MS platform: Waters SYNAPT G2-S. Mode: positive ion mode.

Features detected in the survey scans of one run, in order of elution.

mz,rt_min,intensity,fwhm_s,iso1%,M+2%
714.474,10.43,7.5e2,9,112,-
864.600,10.43,6.2e2,10,84,-
625.432,10.43,6.0e2,7,-,-
642.424,10.43,5.8e2,5,-,-
739.491,10.43,5.8e2,17,-,-
650.433,10.43,5.3e2,5,-,-
571.040,10.43,5.0e2,6,-,-
738.508,10.43,4.7e2,14,-,-
703.505,10.45,2.0e3,9,81,-
708.462,10.45,1.3e3,10,-,-
618.088,10.45,9.9e2,8,94,-
648.430,10.45,9.1e2,16,-,-
731.483,10.45,8.6e2,10,-,-
809.530,10.45,8.0e2,12,-,-
799.062,10.45,7.8e2,9,-,-
749.499,10.45,7.8e2,17,-,-
554.716,10.45,7.4e2,6,-,-
728.987,10.45,7.1e2,10,91,-
631.111,10.45,7.0e2,8,-,-
689.449,10.45,5.1e2,7,-,-
820.576,10.47,1.4e3,8,94,-
703.452,10.47,1.1e3,10,-,-
696.472,10.47,1.0e3,15,-,-
823.055,10.47,8.7e2,13,-,-
711.481,10.47,8.7e2,18,-,-
644.427,10.47,8.4e2,12,-,-
694.965,10.47,8.3e2,8,-,-
654.429,10.47,7.2e2,13,-,-
679.454,10.47,6.9e2,6,-,-
738.463,10.47,6.8e2,14,-,-
645.417,10.47,6.1e2,9,-,-
798.565,10.49,1.8e3,9,-,-
603.406,10.49,1.1e3,10,-,-
727.481,10.49,1.1e3,12,-,-
713.967,10.49,8.2e2,13,129,-
682.471,10.49,7.9e2,5,-,-
806.550,10.49,7.7e2,8,-,-
686.471,10.49,6.9e2,8,-,-
732.983,10.49,6.9e2,9,-,-
780.522,10.49,6.8e2,9,-,-
